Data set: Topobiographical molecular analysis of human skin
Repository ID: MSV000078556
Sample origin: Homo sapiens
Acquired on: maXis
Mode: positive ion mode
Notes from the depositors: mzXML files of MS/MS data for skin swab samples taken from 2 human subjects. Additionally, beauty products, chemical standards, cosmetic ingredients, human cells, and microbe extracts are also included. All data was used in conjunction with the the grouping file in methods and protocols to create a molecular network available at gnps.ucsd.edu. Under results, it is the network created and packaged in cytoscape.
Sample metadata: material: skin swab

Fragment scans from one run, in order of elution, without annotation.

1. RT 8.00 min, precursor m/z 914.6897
mzs = { 76.106, 112.044, 177.091, 227.199, 232.074, 311.295, 312.297, 386.241, 450.705, 486.339, 507.294, 608.471, 643.920, 897.614, 898.595, 911.664, 912.629, 913.092 };
intensities = { 6.5, 6.2, 15.8, 12.4, 6.0, 100.0, 22.3, 6.0, 6.5, 6.2, 6.0, 6.0, 6.5, 8.6, 6.2, 7.0, 15.3, 9.6 };

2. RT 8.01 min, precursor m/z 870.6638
mzs = { 125.058, 173.079, 195.120, 261.128, 311.295, 312.296, 415.267, 449.321, 453.353, 454.355, 529.275, 530.282, 646.455, 686.751, 853.590, 854.596, 867.545, 868.588 };
intensities = { 7.5, 8.1, 10.0, 6.7, 100.0, 20.6, 11.7, 6.7, 7.5, 6.9, 31.6, 17.8, 7.2, 6.7, 20.6, 9.2, 6.7, 6.9 };

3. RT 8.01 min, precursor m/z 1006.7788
mzs = { 135.115, 195.124, 227.198, 255.237, 311.293, 312.305, 313.302, 422.382, 423.385, 427.337, 428.349, 429.346, 502.341, 503.336, 507.296, 508.296, 529.294, 989.692 };
intensities = { 8.1, 11.2, 14.0, 7.2, 68.8, 13.7, 8.1, 14.9, 13.3, 100.0, 24.2, 10.7, 30.5, 9.3, 47.2, 18.1, 7.7, 7.0 };

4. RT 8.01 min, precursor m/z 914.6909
mzs = { 93.070, 105.067, 133.089, 161.098, 171.138, 173.093, 227.201, 295.322, 311.295, 312.299, 313.301, 319.168, 417.185, 427.333, 529.280, 897.612, 912.549, 912.615 };
intensities = { 8.1, 7.8, 7.8, 7.8, 21.2, 7.8, 24.7, 7.8, 100.0, 27.2, 9.9, 7.8, 7.8, 10.6, 28.6, 11.0, 8.8, 9.5 };

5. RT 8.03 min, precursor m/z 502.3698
mzs = { 133.085, 177.111, 195.122, 405.357, 406.360, 407.367, 422.385, 423.389 };
intensities = { 3.3, 2.4, 7.3, 100.0, 26.1, 3.7, 4.8, 2.0 };

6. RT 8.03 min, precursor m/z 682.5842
mzs = { 106.039, 133.086, 221.137, 227.203, 233.150, 309.190, 324.332, 339.324, 366.146, 415.258, 475.201, 542.907, 621.484, 661.479, 665.521, 666.527, 677.162, 679.439 };
intensities = { 10.9, 10.9, 17.1, 20.6, 9.7, 16.3, 9.7, 22.5, 9.7, 18.2, 12.8, 9.7, 18.2, 10.5, 100.0, 48.5, 10.5, 27.1 };

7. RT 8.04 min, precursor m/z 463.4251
mzs = { 111.115, 133.086, 134.088, 141.165, 149.023, 151.097, 169.196, 177.112, 195.121, 221.139, 225.263, 239.148, 240.152, 313.308, 314.315, 357.338, 419.372, 420.378 };
intensities = { 14.5, 98.3, 17.8, 15.3, 24.8, 22.7, 14.5, 35.1, 25.2, 28.5, 15.7, 100.0, 19.0, 26.0, 14.0, 17.8, 57.8, 23.5 };

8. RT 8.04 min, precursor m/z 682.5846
mzs = { 125.134, 177.112, 178.125, 227.211, 265.160, 309.198, 339.333, 365.137, 383.353, 384.354, 384.391, 491.344, 604.449, 665.521, 666.522, 667.525, 679.444, 680.441 };
intensities = { 8.7, 11.0, 8.1, 9.7, 16.4, 10.6, 11.0, 15.5, 11.6, 9.0, 9.4, 8.4, 11.0, 100.0, 65.8, 13.5, 13.5, 10.6 };

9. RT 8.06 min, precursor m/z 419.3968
mzs = { 98.983, 107.069, 127.148, 133.086, 141.162, 151.098, 177.111, 183.210, 195.122, 196.125, 196.996, 225.259, 269.281, 313.311, 314.314, 375.344, 375.394, 405.351 };
intensities = { 4.3, 8.7, 6.6, 56.0, 7.1, 19.9, 26.0, 5.5, 100.0, 12.3, 4.2, 7.9, 6.8, 17.9, 4.0, 3.9, 3.9, 5.6 };

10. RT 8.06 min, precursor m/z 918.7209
mzs = { 227.201, 229.920, 236.959, 247.934, 311.296, 312.293, 319.933, 321.927, 397.331, 431.949, 433.942, 453.949, 454.930, 545.953, 565.965, 566.952, 677.977, 789.989 };
intensities = { 25.2, 16.2, 16.4, 23.8, 77.1, 19.0, 24.8, 26.4, 14.5, 31.2, 16.9, 16.4, 14.1, 17.4, 49.5, 14.5, 75.2, 100.0 };

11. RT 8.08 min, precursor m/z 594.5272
mzs = { 111.117, 133.086, 177.112, 181.186, 221.139, 265.163, 283.261, 295.295, 327.204, 339.319, 383.350, 471.365, 515.388, 516.388, 533.440, 577.466, 578.471, 579.478 };
intensities = { 7.5, 21.9, 20.5, 6.3, 9.8, 7.5, 6.5, 5.6, 12.6, 5.6, 18.5, 17.6, 9.3, 6.1, 10.4, 100.0, 38.1, 5.1 };

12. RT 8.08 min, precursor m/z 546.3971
mzs = { 125.136, 133.084, 177.111, 188.102, 221.136, 239.147, 251.084, 301.168, 343.327, 353.216, 441.318, 449.382, 450.389, 451.390, 466.409, 467.419, 468.408, 543.037 };
intensities = { 3.4, 3.9, 5.7, 5.8, 4.8, 5.6, 4.5, 3.5, 4.6, 7.6, 6.8, 100.0, 22.3, 5.7, 50.2, 16.1, 4.5, 3.6 };

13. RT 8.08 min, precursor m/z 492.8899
mzs = { 117.088, 173.153, 173.176, 174.156, 214.154, 231.195, 233.177, 243.174, 272.197, 292.211, 301.215, 481.872, 482.374, 482.871, 484.349, 484.848, 490.391, 490.885 };
intensities = { 17.1, 31.8, 16.7, 15.1, 20.4, 15.1, 38.8, 23.3, 20.4, 17.1, 16.7, 87.7, 38.4, 27.8, 100.0, 52.6, 20.4, 26.1 };

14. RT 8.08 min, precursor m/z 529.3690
mzs = { 124.079, 129.092, 133.085, 156.100, 166.095, 177.114, 199.126, 214.179, 239.150, 240.152, 323.234, 343.323, 390.257, 449.382, 450.388, 451.393, 497.387, 527.326 };
intensities = { 6.1, 6.1, 20.8, 5.9, 5.7, 11.6, 6.4, 6.4, 13.9, 14.4, 6.6, 5.9, 8.5, 100.0, 36.1, 7.1, 5.7, 8.5 };

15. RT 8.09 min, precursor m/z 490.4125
mzs = { 115.111, 117.090, 173.152, 174.154, 175.132, 214.150, 231.195, 243.176, 269.716, 272.193, 289.234, 298.742, 481.869, 482.373, 482.874, 484.348, 484.852, 485.352 };
intensities = { 47.2, 38.6, 66.6, 23.4, 19.0, 22.8, 27.2, 23.8, 28.6, 25.2, 25.9, 19.0, 100.0, 84.8, 18.6, 90.0, 53.1, 23.8 };

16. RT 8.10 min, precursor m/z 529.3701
mzs = { 102.068, 133.086, 175.101, 177.112, 190.117, 239.149, 255.271, 299.226, 299.297, 343.322, 367.333, 376.789, 409.276, 449.383, 450.389, 451.387, 497.381, 527.406 };
intensities = { 5.3, 15.4, 5.3, 15.4, 4.9, 42.2, 7.6, 5.1, 8.2, 11.8, 4.9, 4.9, 4.9, 100.0, 44.5, 13.7, 7.6, 5.7 };

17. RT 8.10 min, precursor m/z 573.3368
mzs = { 107.046, 142.938, 194.110, 213.092, 314.222, 328.261, 412.726, 423.331, 425.337, 449.382, 450.397, 453.349, 454.366, 469.350, 494.358, 494.441, 495.440, 571.411 };
intensities = { 14.8, 33.1, 17.6, 23.9, 15.5, 16.2, 18.3, 15.5, 18.3, 19.0, 22.5, 17.6, 22.5, 33.8, 19.7, 100.0, 34.5, 16.2 };

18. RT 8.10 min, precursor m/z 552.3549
mzs = { 133.085, 177.112, 221.137, 283.173, 339.323, 383.352, 452.393, 471.366, 472.368, 473.373, 533.442, 534.445, 535.439, 550.468 };
intensities = { 3.8, 3.0, 2.3, 8.6, 2.3, 5.3, 2.0, 100.0, 34.6, 9.1, 22.4, 13.1, 3.3, 14.1 };

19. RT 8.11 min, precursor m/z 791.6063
mzs = { 133.087, 177.112, 195.070, 221.146, 311.292, 312.296, 333.189, 419.283, 459.325, 573.306, 691.502, 692.515, 787.605, 788.538, 788.599, 789.182, 789.567, 789.612 };
intensities = { 72.2, 27.8, 24.1, 25.9, 88.9, 100.0, 30.6, 25.0, 73.1, 36.1, 45.4, 27.8, 51.9, 31.5, 36.1, 29.6, 41.7, 60.2 };

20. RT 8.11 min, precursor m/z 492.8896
mzs = { 115.110, 173.152, 214.155, 231.195, 233.175, 243.172, 249.204, 269.717, 270.220, 272.197, 481.872, 482.370, 482.874, 484.346, 484.852, 485.353, 490.384, 490.891 };
intensities = { 28.7, 68.3, 38.6, 15.4, 16.7, 22.2, 13.3, 22.2, 15.0, 20.5, 94.9, 43.7, 28.0, 100.0, 43.7, 17.4, 32.4, 26.3 };

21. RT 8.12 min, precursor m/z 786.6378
mzs = { 99.045, 111.122, 124.122, 150.137, 233.172, 311.294, 312.297, 313.296, 443.375, 483.371, 507.274, 573.304, 691.497, 723.424, 753.010, 769.564, 771.529, 772.593 };
intensities = { 3.6, 3.9, 3.6, 3.8, 4.1, 100.0, 30.7, 6.9, 5.0, 4.7, 5.0, 7.7, 9.0, 4.5, 5.1, 12.8, 4.2, 3.9 };

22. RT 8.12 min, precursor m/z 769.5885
mzs = { 133.084, 141.162, 146.093, 177.112, 188.105, 211.247, 282.181, 309.280, 311.297, 411.302, 647.454, 716.647, 749.470, 760.993, 763.546, 766.532, 766.587, 767.537 };
intensities = { 100.0, 25.3, 26.3, 25.3, 31.6, 26.3, 25.3, 46.3, 66.3, 25.3, 31.6, 26.3, 27.4, 29.5, 28.4, 74.7, 25.3, 30.5 };

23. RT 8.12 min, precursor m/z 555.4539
mzs = { 103.075, 117.094, 147.084, 194.046, 227.124, 237.135, 256.210, 266.290, 309.175, 314.271, 320.687, 471.370, 472.366, 473.375, 491.412, 506.399, 535.447, 553.396 };
intensities = { 9.7, 9.7, 8.9, 8.9, 10.5, 9.7, 8.5, 8.5, 8.9, 10.5, 11.3, 38.3, 100.0, 25.0, 10.1, 9.3, 11.3, 11.7 };

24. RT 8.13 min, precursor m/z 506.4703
mzs = { 133.085, 137.131, 151.097, 177.113, 181.192, 199.129, 208.144, 221.139, 239.149, 240.153, 411.233, 427.342, 445.389, 464.351, 489.415, 490.422, 491.423, 504.333 };
intensities = { 17.1, 5.2, 3.3, 7.0, 4.2, 4.9, 3.4, 5.5, 25.1, 4.7, 3.3, 9.1, 4.9, 3.6, 100.0, 24.7, 10.0, 3.4 };

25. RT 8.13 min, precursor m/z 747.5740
mzs = { 117.091, 133.086, 134.092, 166.089, 177.114, 221.138, 223.154, 311.296, 312.296, 365.133, 377.219, 647.461, 648.472, 727.438, 739.535, 744.436, 744.572, 745.527 };
intensities = { 30.5, 100.0, 40.6, 56.2, 62.5, 39.8, 27.3, 82.8, 55.5, 30.5, 39.8, 60.2, 52.4, 49.2, 27.3, 38.3, 73.5, 61.0 };

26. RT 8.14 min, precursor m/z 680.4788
mzs = { 108.067, 131.995, 135.078, 157.091, 233.181, 295.155, 321.745, 329.877, 337.105, 355.203, 365.136, 366.141, 403.215, 507.368, 603.445, 604.447, 660.447, 665.516 };
intensities = { 14.3, 14.9, 18.2, 17.5, 15.6, 14.9, 16.2, 18.2, 25.3, 14.9, 100.0, 18.8, 25.3, 17.5, 46.1, 27.9, 15.6, 35.7 };

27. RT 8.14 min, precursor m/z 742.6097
mzs = { 124.082, 133.088, 175.097, 177.108, 231.195, 233.171, 311.295, 312.298, 365.137, 385.362, 560.501, 647.473, 722.543, 725.542, 726.554, 738.983, 739.049, 739.533 };
intensities = { 4.1, 5.6, 5.2, 4.6, 5.2, 5.6, 100.0, 22.1, 5.1, 4.4, 4.1, 27.1, 4.8, 15.2, 4.6, 5.9, 4.4, 10.7 };

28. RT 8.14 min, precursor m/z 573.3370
mzs = { 115.078, 177.107, 283.182, 339.731, 352.678, 365.142, 371.249, 399.248, 411.854, 421.264, 425.325, 493.405, 494.440, 495.443, 519.867, 537.487, 570.406, 571.410 };
intensities = { 37.1, 45.2, 45.2, 38.7, 38.7, 38.7, 37.1, 50.0, 46.8, 40.3, 35.5, 92.0, 83.9, 48.4, 37.1, 40.3, 88.7, 100.0 };

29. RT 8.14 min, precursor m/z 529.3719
mzs = { 121.103, 124.015, 133.085, 141.108, 151.094, 171.149, 173.149, 177.114, 213.115, 239.149, 240.169, 255.158, 299.294, 449.382, 450.387, 451.396, 486.366, 527.383 };
intensities = { 12.1, 9.3, 11.4, 13.2, 8.5, 8.2, 8.2, 12.8, 7.8, 31.0, 9.6, 10.0, 11.0, 100.0, 27.1, 9.3, 13.5, 19.2 };

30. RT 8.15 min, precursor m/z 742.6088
mzs = { 133.086, 141.113, 241.203, 265.163, 291.216, 298.738, 311.293, 312.299, 327.764, 365.136, 399.233, 553.324, 587.426, 647.471, 648.478, 649.475, 725.541, 727.558 };
intensities = { 9.3, 7.2, 6.7, 7.9, 6.7, 5.8, 100.0, 23.6, 6.0, 9.0, 7.9, 6.9, 5.8, 38.4, 11.8, 5.8, 18.5, 8.1 };
